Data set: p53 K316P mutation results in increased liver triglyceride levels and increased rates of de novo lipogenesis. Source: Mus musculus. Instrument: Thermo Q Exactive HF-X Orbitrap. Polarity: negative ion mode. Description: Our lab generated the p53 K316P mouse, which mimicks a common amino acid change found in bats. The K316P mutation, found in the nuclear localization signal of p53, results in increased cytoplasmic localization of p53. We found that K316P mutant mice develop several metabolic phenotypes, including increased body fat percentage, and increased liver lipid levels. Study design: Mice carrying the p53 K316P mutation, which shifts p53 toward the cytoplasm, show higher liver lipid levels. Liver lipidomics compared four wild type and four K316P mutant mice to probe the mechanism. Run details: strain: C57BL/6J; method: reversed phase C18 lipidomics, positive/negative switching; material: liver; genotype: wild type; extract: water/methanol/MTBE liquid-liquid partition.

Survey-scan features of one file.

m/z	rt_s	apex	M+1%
355.000	306	6.9e4	-
863.595	307	1.6e5	-
845.074	307	1.6e5	-
864.525	307	1.4e5	-
236.996	307	1.2e5	-
1216.830	307	1.2e5	-
469.030	307	1.1e5	-
497.005	307	7.8e4	-
1185.833	309	1.1e5	-
413.004	309	8.4e4	-
298.994	310	1.1e5	-
350.126	310	1.0e5	-
348.991	310	8.0e4	-
350.989	311	1.0e5	-
547.002	311	9.1e4	-
248.996	311	8.1e4	-
863.518	313	3.6e5	-
1091.755	313	1.6e5	-
862.524	313	1.1e5	-
863.615	314	1.6e5	-
307.000	314	1.1e5	-
669.053	314	8.8e4	-
461.004	314	8.6e4	-
232.984	314	7.7e4	-
218.733	314	6.8e4	-
1075.073	315	1.5e5	-
418.995	315	1.1e5	-
318.982	315	9.8e4	-
324.991	316	9.3e4	-
344.998	316	8.7e4	-
305.003	316	8.1e4	-
323.013	316	6.7e4	-
862.590	318	3.4e5	-
260.021	318	1.0e5	-
640.515	318	9.8e4	-
498.042	318	7.7e4	-
302.987	318	7.1e4	-
523.001	319	9.8e4	-
278.987	319	8.1e4	-
387.026	319	8.0e4	-
356.998	320	1.3e5	-
680.037	320	1.2e5	-
1051.077	320	1.1e5	-
445.010	320	1.1e5	-
1799.114	321	1.9e5	-
1201.838	321	1.2e5	-
300.992	321	9.7e4	-
258.021	322	1.8e5	-
322.993	322	9.8e4	-
292.984	322	9.2e4	-
382.995	322	7.3e4	-
910.042	324	1.0e5	-
492.992	324	9.1e4	-
316.984	325	1.0e5	-
437.004	325	9.9e4	-
582.379	326	4.0e5	-
408.992	326	9.1e4	-
248.996	326	5.9e4	-
522.357	327	3.6e5	-
326.989	327	6.3e4	-
235.926	328	1.1e5	-
1800.123	328	1.0e5	-
365.004	328	7.8e4	-
355.020	328	7.2e4	-
218.734	330	1.9e5	-
863.598	330	1.4e5	-
297.244	330	8.6e4	-
283.001	330	7.3e4	-
464.315	331	2.1e5	-
413.005	331	1.0e5	-
648.046	331	9.4e4	-
411.006	331	7.8e4	-
861.603	332	1.0e5	-
525.018	332	9.5e4	-
395.013	332	8.4e4	-
323.013	332	7.6e4	-
286.993	333	1.5e5	-
669.052	333	1.0e5	-
477.305	334	1.9e5	-
864.520	334	1.3e5	-
370.995	334	8.6e4	-
579.052	335	9.9e4	-
418.995	335	8.6e4	-
492.991	337	1.4e5	-
363.007	337	1.0e5	-
343.000	337	8.7e4	-
375.007	337	8.6e4	-
1228.831	338	1.2e5	-
300.992	338	1.2e5	-
355.000	338	9.9e4	-
348.991	338	8.8e4	-
338.988	338	6.9e4	-
497.096	339	1.2e5	-
454.037	339	1.2e5	-
318.983	339	9.8e4	-
380.997	339	8.6e4	-
466.331	340	1.9e5	-
257.029	340	1.1e5	-
547.022	340	8.8e4	-
463.289	341	2.7e5	32
331.000	341	1.1e5	-
444.992	342	9.2e4	-
458.990	342	7.1e4	-
638.501	344	9.8e4	-
910.040	344	9.4e4	-
354.982	344	6.7e4	-
1201.840	345	1.2e5	-
487.020	345	9.6e4	-
406.995	345	7.0e4	-
218.738	346	2.7e5	-
523.002	346	1.0e5	-
302.208	347	2.8e5	-
863.626	347	1.3e5	-
360.991	347	8.4e4	-
282.981	348	1.1e5	-
307.000	348	1.1e5	-
260.021	348	1.0e5	-
323.013	348	8.1e4	-
322.993	350	1.2e5	-
525.018	350	1.1e5	-
278.987	350	9.4e4	-
341.004	351	1.4e5	-
457.011	351	1.0e5	-
229.073	351	6.6e4	-
640.516	352	1.7e5	-
468.992	352	9.5e4	-
454.037	352	9.1e4	-
863.599	354	1.8e5	-
433.011	354	1.5e5	-
332.998	354	1.2e5	-
834.552	354	1.1e5	-
455.014	354	1.0e5	-
411.007	354	9.9e4	-
467.014	354	9.4e4	-
356.998	354	9.2e4	-
220.984	354	9.2e4	-
392.998	354	9.1e4	-
368.998	354	8.8e4	-
381.106	355	1.9e5	-
383.103	355	1.3e5	-
316.984	355	1.1e5	-
517.011	355	1.1e5	-
354.204	355	1.0e5	-
495.007	355	9.7e4	-
537.018	355	9.7e4	-
248.996	356	1.2e5	-
364.985	356	1.1e5	-
428.998	356	8.7e4	-
430.995	356	8.1e4	-
850.479	358	5.4e5	46
255.233	358	3.1e5	-
877.498	358	2.5e5	-
441.253	358	2.2e5	-
421.227	358	1.6e5	-
314.987	358	1.5e5	-
928.495	358	1.4e5	-
292.983	358	1.1e5	-
365.004	358	8.6e4	-
337.206	359	3.2e5	-
866.474	359	2.7e5	57
312.173	359	1.6e5	-
473.283	359	1.6e5	-
310.178	359	1.5e5	-
279.164	359	1.4e5	-
267.144	359	1.4e5	-
485.279	359	1.3e5	-
435.007	359	1.1e5	-
445.011	359	1.1e5	-
497.096	359	1.1e5	-
320.998	359	1.1e5	-
471.026	359	9.1e4	-
862.582	360	2.9e5	-
475.000	360	1.2e5	-
629.504	360	1.2e5	-
298.994	360	1.1e5	-
379.001	360	1.1e5	-
469.284	360	1.0e5	-
382.995	360	9.3e4	-
437.023	360	9.2e4	-
344.997	360	8.3e4	-
1091.755	362	1.8e5	-
391.001	362	1.5e5	-
302.031	362	1.4e5	-
235.926	362	1.4e5	-
401.004	362	1.1e5	-
447.008	362	8.4e4	-
439.020	362	8.3e4	-
407.122	363	2.0e5	-
350.989	363	1.5e5	-
264.991	363	1.4e5	-
409.119	363	1.4e5	-
347.012	363	1.3e5	-
529.011	363	1.2e5	-
373.011	363	1.2e5	-
257.004	363	1.2e5	-
415.001	363	1.1e5	-
505.011	363	1.1e5	-
332.998	363	1.1e5	-
461.004	363	1.0e5	-
464.998	363	1.0e5	-
501.017	363	9.3e4	-
281.249	365	2.3e5	-
452.998	365	1.2e5	-
451.001	365	1.0e5	-
308.997	365	9.7e4	-
387.026	365	9.4e4	-
340.984	365	8.6e4	-
398.988	365	8.1e4	-
473.004	366	1.5e5	-
425.259	366	1.2e5	-
1947.421	366	1.0e5	-
487.001	366	1.0e5	-
863.528	367	4.4e5	41
300.991	367	1.1e5	-
247.000	367	1.0e5	-
485.005	367	1.0e5	-
596.394	369	9.4e5	40
536.373	369	8.2e5	25
551.287	369	1.6e5	-
430.995	369	1.3e5	-
469.029	369	1.3e5	-
405.017	370	1.4e5	-
1185.834	370	1.3e5	-
360.991	370	1.1e5	-
490.996	370	9.2e4	-
417.017	370	9.0e4	-
1091.756	371	1.6e5	-
327.006	371	1.3e5	-
307.000	371	1.2e5	-
318.982	371	1.2e5	-
392.998	371	1.1e5	-
248.996	371	9.5e4	-
550.283	373	4.3e5	-
218.743	373	2.7e5	-
1075.074	373	1.6e5	-
449.005	373	7.9e4	-
533.293	374	6.8e5	32
350.126	374	1.2e5	-
456.992	374	1.0e5	-
863.555	375	2.3e5	-
861.609	375	1.1e5	-
302.031	375	1.0e5	-
284.020	375	8.9e4	-
411.007	377	8.6e4	-
1265.985	378	1.0e5	-
569.024	378	9.8e4	-
529.306	378	8.1e4	-
436.985	378	7.0e4	-
492.992	379	1.3e5	-
451.019	379	9.3e4	-
863.506	381	3.2e5	40
508.341	381	1.5e5	-
254.987	381	1.3e5	-
451.001	381	1.1e5	-
361.010	382	1.1e5	-
465.017	382	8.9e4	-
397.011	382	8.3e4	-
218.740	383	2.6e5	-
863.607	383	1.7e5	-
264.991	386	1.4e5	-
639.534	386	1.1e5	-
292.984	386	1.0e5	-
425.259	386	8.5e4	-
464.998	386	7.3e4	-
669.460	387	1.7e5	-
297.244	387	1.0e5	-
326.989	387	9.4e4	-
249.978	387	7.2e4	-
296.997	388	1.1e5	-
669.052	388	1.1e5	-
348.991	388	1.0e5	-
278.987	389	1.3e5	-
307.000	389	1.2e5	-
648.046	389	8.4e4	-
478.995	389	8.3e4	-
343.000	389	7.4e4	-
283.001	389	7.0e4	-
302.219	390	2.4e5	-
1198.818	390	1.3e5	-
523.002	390	1.2e5	-
499.020	390	8.9e4	-
236.996	391	1.3e5	-
405.017	391	9.3e4	-
467.321	393	1.8e5	-
435.007	393	8.0e4	-
264.991	394	1.3e5	-
485.004	394	1.1e5	-
442.994	395	1.1e5	-
452.999	395	1.1e5	-
204.989	395	1.1e5	-
464.998	395	9.4e4	-
479.320	397	7.6e5	34
762.537	397	1.8e5	62
318.982	397	9.6e4	-
425.004	397	9.3e4	-
452.037	398	1.2e5	-
1228.831	398	1.2e5	-
660.989	398	1.0e5	-
461.004	399	1.2e5	-
915.600	400	1.9e5	74
680.037	400	1.5e5	-
350.988	400	1.1e5	-
401.004	400	9.8e4	-
862.630	402	2.8e5	-
302.031	402	1.2e5	-
545.005	402	8.1e4	-
254.986	403	1.3e5	-
423.008	403	9.3e4	-
232.984	403	8.0e4	-
353.004	404	1.1e5	-
218.738	405	3.1e5	-
399.007	405	1.1e5	-
316.984	405	1.1e5	-
581.052	405	9.6e4	-
386.989	405	9.5e4	-
489.017	405	8.0e4	-
456.992	405	7.0e4	-
580.340	407	1.2e6	43
356.998	407	9.9e4	-
408.992	407	9.7e4	-
437.004	407	9.3e4	-
473.005	407	9.1e4	-
803.533	409	1.2e5	-
416.998	410	1.3e5	-
320.997	410	1.1e5	-
379.000	410	9.3e4	-
839.489	411	7.9e5	56
866.557	411	2.2e5	-
669.052	411	1.0e5	-
425.259	411	9.3e4	-
302.219	413	2.5e5	-
864.535	413	1.7e5	-
278.987	413	1.1e5	-
445.010	413	1.1e5	-
350.126	413	9.5e4	-
492.346	414	1.5e5	-
452.037	414	1.3e5	-
493.010	414	1.1e5	-
307.000	414	1.0e5	-
505.011	414	9.5e4	-
387.007	414	7.5e4	-
467.014	415	8.5e4	-
392.998	417	1.3e5	-
396.991	417	1.0e5	-
471.008	417	8.1e4	-
319.000	417	7.8e4	-
862.585	418	3.3e5	-
332.998	418	1.3e5	-
323.013	418	1.2e5	-
308.998	418	8.2e4	-
389.005	418	8.0e4	-
493.336	419	3.1e5	-
346.178	419	2.1e5	-
494.341	419	2.0e5	-
842.557	419	1.3e5	-
405.017	421	1.0e5	-
318.982	421	8.7e4	-
398.989	421	8.4e4	-
1201.838	422	1.5e5	-
1185.833	422	1.3e5	-
433.010	422	1.1e5	-
537.017	422	9.9e4	-
406.995	422	9.8e4	-
268.986	422	9.6e4	-
494.362	423	2.5e5	-
302.208	423	2.4e5	-
863.593	423	1.3e5	-
423.007	423	1.2e5	-
327.006	423	1.1e5	-
862.522	423	1.1e5	-
324.991	423	1.0e5	-
845.074	424	1.6e5	-
415.001	424	1.2e5	-
818.557	426	4.5e5	42
372.991	426	1.2e5	-
370.995	427	1.0e5	-
336.991	430	1.2e5	-
455.014	430	1.2e5	-
276.991	430	1.1e5	-
308.998	430	1.0e5	-
778.505	431	1.9e5	-
314.987	431	1.6e5	-
473.004	431	1.4e5	-
247.000	431	1.1e5	-
267.144	431	1.1e5	-
1091.755	433	1.8e5	-
254.986	433	1.6e5	-
204.989	433	1.2e5	-
451.019	433	1.1e5	-
411.007	433	1.0e5	-
964.422	434	4.4e5	-
923.463	434	4.0e5	77
842.556	434	2.6e5	-
954.391	434	2.2e5	-
365.004	434	1.3e5	-
437.004	434	1.2e5	-
264.991	434	1.1e5	-
451.001	434	1.1e5	-
240.990	434	9.9e4	-
1001.479	435	5.1e5	57
